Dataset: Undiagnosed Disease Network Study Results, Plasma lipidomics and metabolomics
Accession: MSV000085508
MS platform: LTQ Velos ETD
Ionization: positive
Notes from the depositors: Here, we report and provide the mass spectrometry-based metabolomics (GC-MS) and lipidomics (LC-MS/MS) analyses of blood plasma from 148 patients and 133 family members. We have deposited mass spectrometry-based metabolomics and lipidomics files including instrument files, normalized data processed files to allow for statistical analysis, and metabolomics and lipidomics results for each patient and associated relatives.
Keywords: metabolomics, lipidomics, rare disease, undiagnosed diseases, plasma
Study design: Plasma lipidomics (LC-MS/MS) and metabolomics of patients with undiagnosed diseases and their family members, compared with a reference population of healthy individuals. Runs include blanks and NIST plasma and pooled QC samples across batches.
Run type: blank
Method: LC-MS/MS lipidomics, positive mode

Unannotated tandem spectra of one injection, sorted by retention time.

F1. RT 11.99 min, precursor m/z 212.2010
Peak m/z | Height %
---: | ---:
100.0562 | 44
135.1518 | 12
140.1545 | 57
150.1078 | 11
152.1595 | 91
154.1611 | 100
155.0889 | 12
179.1796 | 25
194.2399 | 94
195.1348 | 30

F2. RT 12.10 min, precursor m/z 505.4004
Peak m/z | Height %
---: | ---:
329.2744 | 9
447.2672 | 11
461.0068 | 5
484.7087 | 4
487.3011 | 8
496.7597 | 100
497.4315 | 25

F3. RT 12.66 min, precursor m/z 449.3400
Peak m/z | Height %
---: | ---:
128.8911 | 52
141.1226 | 71
142.0745 | 85
290.1269 | 66
291.2080 | 35
309.2292 | 35
364.1284 | 36
391.0816 | 41
405.4693 | 42
431.3608 | 100

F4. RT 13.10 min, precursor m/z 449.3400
Peak m/z | Height %
---: | ---:
290.1856 | 71
291.2505 | 100
309.3044 | 51
364.0465 | 67
365.0640 | 39
367.1193 | 34
389.1724 | 34
390.9218 | 39
392.1698 | 39
431.4919 | 87

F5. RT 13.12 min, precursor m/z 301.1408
Peak m/z | Height %
---: | ---:
155.1062 | 14
162.1711 | 12
185.1649 | 22
195.2012 | 12
201.1448 | 25
231.1623 | 14
241.1400 | 16
245.2867 | 9
283.0613 | 96
284.1428 | 100

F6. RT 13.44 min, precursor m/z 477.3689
Peak m/z | Height %
---: | ---:
104.9923 | 7
128.9536 | 100
148.0603 | 4
164.9208 | 17
221.0637 | 5
301.2066 | 7
357.1481 | 19
380.6631 | 6
443.2871 | 5
451.0437 | 4

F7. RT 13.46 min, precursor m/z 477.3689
Peak m/z | Height %
---: | ---:
128.9291 | 67
392.0814 | 32
393.1015 | 27
395.1419 | 47
416.4473 | 23
418.0251 | 29
419.0911 | 84
459.3185 | 100
460.2694 | 91
469.1191 | 35

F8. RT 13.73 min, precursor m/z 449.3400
Peak m/z | Height %
---: | ---:
85.0478 | 28
141.1033 | 100
142.0985 | 93
143.1313 | 33
291.1118 | 96
309.1618 | 29
382.0489 | 27
391.0121 | 62
392.0034 | 32
431.3189 | 73

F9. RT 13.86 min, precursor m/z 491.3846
Peak m/z | Height %
---: | ---:
97.9423 | 16
128.9536 | 100
133.0858 | 36
164.9206 | 30
177.1131 | 17
217.1547 | 13
335.7536 | 12
357.1482 | 57
371.1630 | 50
421.6822 | 15

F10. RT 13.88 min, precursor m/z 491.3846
Peak m/z | Height %
---: | ---:
357.3681 | 5
371.1749 | 8
406.2897 | 7
408.9547 | 9
431.1369 | 5
433.1625 | 17
473.4076 | 17
474.3949 | 6
483.0260 | 100
483.8590 | 5

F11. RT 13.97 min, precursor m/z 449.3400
Peak m/z | Height %
---: | ---:
128.9703 | 39
142.1736 | 80
289.2203 | 37
291.2692 | 100
308.3309 | 35
309.3076 | 58
392.0051 | 34
422.6560 | 31
431.2545 | 99
432.3294 | 32

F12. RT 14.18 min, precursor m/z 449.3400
Peak m/z | Height %
---: | ---:
85.0306 | 43
142.1435 | 79
289.8535 | 86
291.0735 | 100
308.1971 | 72
363.9812 | 48
380.9052 | 44
388.8090 | 65
390.7749 | 42
432.3920 | 47

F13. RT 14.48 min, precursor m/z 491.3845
Peak m/z | Height %
---: | ---:
371.0049 | 12
389.2534 | 7
409.1170 | 15
433.1528 | 7
447.1077 | 8
470.0217 | 12
473.3658 | 23
474.2832 | 7
482.8090 | 100
483.4744 | 30

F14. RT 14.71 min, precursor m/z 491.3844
Peak m/z | Height %
---: | ---:
371.1726 | 8
406.0956 | 7
406.8942 | 5
408.9670 | 6
429.2433 | 5
431.0465 | 8
433.1093 | 18
473.4511 | 12
482.9017 | 100
483.5728 | 26

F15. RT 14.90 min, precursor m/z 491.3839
Peak m/z | Height %
---: | ---:
359.1867 | 4
406.0011 | 5
409.0333 | 7
431.0149 | 6
433.2135 | 12
473.2804 | 12
474.4843 | 7
482.8281 | 100
483.4613 | 18

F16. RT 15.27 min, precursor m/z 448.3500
Peak m/z | Height %
---: | ---:
85.1112 | 37
99.1107 | 33
141.1301 | 89
142.1081 | 52
148.9688 | 7
289.2129 | 61
290.1577 | 100
307.1874 | 14
308.1799 | 28

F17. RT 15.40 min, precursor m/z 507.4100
Peak m/z | Height %
---: | ---:
329.3005 | 36
422.0117 | 36
425.0981 | 96
439.0585 | 36
447.2911 | 57
448.2292 | 100
449.0586 | 48
488.7071 | 51
489.5665 | 96
498.5087 | 82

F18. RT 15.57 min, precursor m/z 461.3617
Peak m/z | Height %
---: | ---:
85.1045 | 53
99.0881 | 59
141.0778 | 96
149.1225 | 20
155.1609 | 54
289.1063 | 66
303.1104 | 58
307.2022 | 100
321.2280 | 94
452.9071 | 16

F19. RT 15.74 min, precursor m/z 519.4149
Peak m/z | Height %
---: | ---:
333.8694 | 46
375.4150 | 47
392.4396 | 72
434.2244 | 55
437.2030 | 100
459.2652 | 87
459.9340 | 67
461.2845 | 53
477.2585 | 48
501.6530 | 97

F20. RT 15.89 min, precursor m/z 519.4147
Peak m/z | Height %
---: | ---:
392.4772 | 57
434.2312 | 41
436.9663 | 51
459.2593 | 70
460.2671 | 42
461.1941 | 88
477.1841 | 56
500.7596 | 40
501.4750 | 100
510.9426 | 41

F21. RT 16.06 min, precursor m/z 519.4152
Peak m/z | Height %
---: | ---:
385.2385 | 38
392.2331 | 44
393.1866 | 100
419.0760 | 33
435.1367 | 31
437.1571 | 57
460.6752 | 50
461.3633 | 47
475.0219 | 34
510.7011 | 36

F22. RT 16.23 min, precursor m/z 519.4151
Peak m/z | Height %
---: | ---:
392.4657 | 26
393.1884 | 77
415.1622 | 32
435.0393 | 61
459.1449 | 53
461.0993 | 67
477.2333 | 25
501.3800 | 100
502.2289 | 28
511.3145 | 34

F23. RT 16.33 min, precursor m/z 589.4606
Peak m/z | Height %
---: | ---:
437.7217 | 8
469.3914 | 11
470.3776 | 7
503.0029 | 4
504.1273 | 7
504.9348 | 5
521.3236 | 5
531.4205 | 100
571.4438 | 6
572.4852 | 6

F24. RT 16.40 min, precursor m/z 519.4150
Peak m/z | Height %
---: | ---:
378.1947 | 38
393.1585 | 30
435.0403 | 37
437.1951 | 46
459.1521 | 37
460.4662 | 29
474.9232 | 41
477.0773 | 33
501.4002 | 100
510.6522 | 36

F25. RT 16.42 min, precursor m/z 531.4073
Peak m/z | Height %
---: | ---:
111.0709 | 9
273.1469 | 43
291.1613 | 28
345.2019 | 100
513.3450 | 41

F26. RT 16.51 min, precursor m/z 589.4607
Peak m/z | Height %
---: | ---:
469.3351 | 30
504.1070 | 23
505.2131 | 14
507.1340 | 25
529.0974 | 12
530.5017 | 22
531.3708 | 100
571.0863 | 11
571.7161 | 13
589.4615 | 37

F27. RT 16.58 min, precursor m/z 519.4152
Peak m/z | Height %
---: | ---:
291.2343 | 45
384.2430 | 34
385.0484 | 39
393.0135 | 74
435.1660 | 34
459.2997 | 57
461.2136 | 74
501.6693 | 100
510.8877 | 54
511.5460 | 41

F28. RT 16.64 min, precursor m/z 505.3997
Peak m/z | Height %
---: | ---:
329.2940 | 10
487.4846 | 12
488.4873 | 7
496.8767 | 100
497.5026 | 29

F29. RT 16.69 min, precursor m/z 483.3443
Peak m/z | Height %
---: | ---:
329.2350 | 26
343.1711 | 16
401.2484 | 7
423.2992 | 8
424.2561 | 10
425.1331 | 10
465.3174 | 8
466.4328 | 8
474.9438 | 100

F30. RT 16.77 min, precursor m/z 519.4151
Peak m/z | Height %
---: | ---:
393.0950 | 37
433.9602 | 67
450.9987 | 48
459.2623 | 52
461.1584 | 68
477.1454 | 63
479.1163 | 38
483.3622 | 34
501.2724 | 100
510.7513 | 70

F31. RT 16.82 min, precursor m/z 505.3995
Peak m/z | Height %
---: | ---:
329.3295 | 5
447.1479 | 10
496.8852 | 100
497.5022 | 41

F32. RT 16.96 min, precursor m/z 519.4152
Peak m/z | Height %
---: | ---:
129.1506 | 22
392.7211 | 61
434.1340 | 25
435.0559 | 19
445.4089 | 25
451.0833 | 19
459.3520 | 64
461.2955 | 82
501.4800 | 100
502.3662 | 43

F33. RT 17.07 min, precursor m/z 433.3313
Peak m/z | Height %
---: | ---:
85.0950 | 44
99.0989 | 17
127.0818 | 66
141.0484 | 76
149.0033 | 25
275.0649 | 87
289.0775 | 100
293.2260 | 30
307.1923 | 20
320.9777 | 26

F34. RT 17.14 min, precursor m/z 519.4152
Peak m/z | Height %
---: | ---:
207.8311 | 16
343.1172 | 23
357.1252 | 18
459.3104 | 29
460.3158 | 19
461.3548 | 38
477.1014 | 24
483.4237 | 16
501.3383 | 60
510.6017 | 100

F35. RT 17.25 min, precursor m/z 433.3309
Peak m/z | Height %
---: | ---:
85.0913 | 52
127.1183 | 65
141.1276 | 83
148.9913 | 24
275.0905 | 100
289.1293 | 91
293.2664 | 30
307.2347 | 27
320.9788 | 26
322.9484 | 14

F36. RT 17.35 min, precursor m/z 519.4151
Peak m/z | Height %
---: | ---:
280.7925 | 43
384.2491 | 26
435.1686 | 33
437.1000 | 91
461.1656 | 53
473.4445 | 29
475.2847 | 32
477.2024 | 30
501.4853 | 100
510.9095 | 68

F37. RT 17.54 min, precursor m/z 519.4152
Peak m/z | Height %
---: | ---:
343.2741 | 43
384.2994 | 70
393.0883 | 77
429.4918 | 56
435.0373 | 82
437.1750 | 100
450.9447 | 50
461.1915 | 89
501.5575 | 88
510.9626 | 57

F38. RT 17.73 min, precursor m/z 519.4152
Peak m/z | Height %
---: | ---:
343.2362 | 31
384.1707 | 24
393.0259 | 84
434.0842 | 21
437.2188 | 36
451.1068 | 25
459.3913 | 31
461.1352 | 100
501.5221 | 48
510.7176 | 81

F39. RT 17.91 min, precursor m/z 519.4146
Peak m/z | Height %
---: | ---:
384.3972 | 64
434.1347 | 39
435.2174 | 22
437.1094 | 60
459.0320 | 22
460.0867 | 34
461.0452 | 34
477.2125 | 21
501.4547 | 100
502.3477 | 27

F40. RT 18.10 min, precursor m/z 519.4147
Peak m/z | Height %
---: | ---:
392.8244 | 76
436.9971 | 46
451.2216 | 69
459.0513 | 78
475.1114 | 68
477.1692 | 56
500.5420 | 31
501.4604 | 100
503.2182 | 41
510.7113 | 37

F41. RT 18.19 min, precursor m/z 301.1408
Peak m/z | Height %
---: | ---:
189.0409 | 41
233.0994 | 39
240.1927 | 47
241.0500 | 57
243.0918 | 41
245.1163 | 100
254.2281 | 26
273.1732 | 82
283.1856 | 49
284.1531 | 56

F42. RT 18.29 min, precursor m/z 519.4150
Peak m/z | Height %
---: | ---:
343.2397 | 51
378.0963 | 42
385.3635 | 44
392.7820 | 42
434.1231 | 43
437.1224 | 37
451.1567 | 38
460.2888 | 35
461.2082 | 58
501.4408 | 100

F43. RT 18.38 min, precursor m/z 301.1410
Peak m/z | Height %
---: | ---:
95.0382 | 19
188.9570 | 13
217.2711 | 17
240.2884 | 41
241.0617 | 22
245.1072 | 23
255.1335 | 39
259.0001 | 14
283.1687 | 100
301.1424 | 81

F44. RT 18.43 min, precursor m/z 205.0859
Peak m/z | Height %
---: | ---:
140.9713 | 18
159.9983 | 34
162.1283 | 37
164.9208 | 100
176.9267 | 19
178.9605 | 28
205.0882 | 60

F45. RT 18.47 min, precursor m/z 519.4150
Peak m/z | Height %
---: | ---:
281.0644 | 76
299.1671 | 26
384.4697 | 21
392.1724 | 27
437.0730 | 25
459.3467 | 43
461.3626 | 66
501.6651 | 100
502.4624 | 38
503.2114 | 92

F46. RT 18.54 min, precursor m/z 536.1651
Peak m/z | Height %
---: | ---:
147.0658 | 15
149.0450 | 45
221.0847 | 14
223.0639 | 11
281.0512 | 100
299.0618 | 73
326.9657 | 13
341.0182 | 16
344.9763 | 17
415.0367 | 52

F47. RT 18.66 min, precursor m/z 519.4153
Peak m/z | Height %
---: | ---:
379.2724 | 23
384.2918 | 30
434.2050 | 31
437.0011 | 40
451.1996 | 25
459.2735 | 64
461.2724 | 37
477.3078 | 29
501.4989 | 100
511.2625 | 23

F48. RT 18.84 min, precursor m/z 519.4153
Peak m/z | Height %
---: | ---:
384.3204 | 26
429.3937 | 16
434.0672 | 41
435.1678 | 22
436.9633 | 19
459.3908 | 31
461.2164 | 48
477.1771 | 27
497.0629 | 17
501.4059 | 100

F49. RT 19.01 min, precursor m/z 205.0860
Peak m/z | Height %
---: | ---:
109.1200 | 6
146.9998 | 14
149.0486 | 100
164.1006 | 17
179.1552 | 7
187.1413 | 10

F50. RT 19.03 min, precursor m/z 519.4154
Peak m/z | Height %
---: | ---:
383.2351 | 27
392.4388 | 35
434.1079 | 45
437.2390 | 37
459.0634 | 30
461.3203 | 49
475.3864 | 30
477.0942 | 18
483.3625 | 31
501.3835 | 100

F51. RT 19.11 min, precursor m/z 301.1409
Peak m/z | Height %
---: | ---:
227.2422 | 51
240.2574 | 68
241.0962 | 36
241.9633 | 37
242.9318 | 79
245.1810 | 42
255.2495 | 51
273.3217 | 22
283.1720 | 100
284.1061 | 22

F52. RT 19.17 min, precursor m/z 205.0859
Peak m/z | Height %
---: | ---:
147.1205 | 15
159.9983 | 26
162.1271 | 28
164.9204 | 100
176.1335 | 18
178.9604 | 37
184.8161 | 13
187.0114 | 18

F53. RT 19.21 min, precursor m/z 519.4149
Peak m/z | Height %
---: | ---:
384.2018 | 40
392.9427 | 82
451.1686 | 36
459.3054 | 19
461.2079 | 53
475.0115 | 28
476.1755 | 25
477.1882 | 39
501.5286 | 100
510.8455 | 34

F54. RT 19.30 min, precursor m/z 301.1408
Peak m/z | Height %
---: | ---:
171.1084 | 22
219.0577 | 22
240.2199 | 100
241.1558 | 38
243.1133 | 36
245.1548 | 31
255.2328 | 27
259.2708 | 19
265.0473 | 20
284.2268 | 29

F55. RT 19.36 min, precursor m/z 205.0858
Peak m/z | Height %
---: | ---:
147.0790 | 16
159.9986 | 21
162.1281 | 39
164.9204 | 100
168.1916 | 16
178.9612 | 24
205.0896 | 78

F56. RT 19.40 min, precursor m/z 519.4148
Peak m/z | Height %
---: | ---:
392.6882 | 30
393.3123 | 29
434.8689 | 45
450.8753 | 24
459.2809 | 20
461.1230 | 50
477.2122 | 22
501.3144 | 100
510.3820 | 24
511.5739 | 22

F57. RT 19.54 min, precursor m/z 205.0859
Peak m/z | Height %
---: | ---:
151.9159 | 22
162.1282 | 55
164.9205 | 100
178.9618 | 33

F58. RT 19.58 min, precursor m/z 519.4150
Peak m/z | Height %
---: | ---:
357.2701 | 32
384.1125 | 29
433.0866 | 38
434.0618 | 32
437.0214 | 68
459.2040 | 87
461.1046 | 96
477.2046 | 33
501.4861 | 100
511.1601 | 35

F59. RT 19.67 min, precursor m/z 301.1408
Peak m/z | Height %
---: | ---:
195.1058 | 20
219.2230 | 45
241.1334 | 20
242.9272 | 41
245.2629 | 36
255.2910 | 26
259.2777 | 24
282.0231 | 36
283.2633 | 100
284.2986 | 39

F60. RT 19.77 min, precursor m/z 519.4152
Peak m/z | Height %
---: | ---:
385.4342 | 35
433.9914 | 52
435.1986 | 30
437.1738 | 55
459.0106 | 67
460.9893 | 44
477.1232 | 39
501.5360 | 100
502.4294 | 34
510.6073 | 79
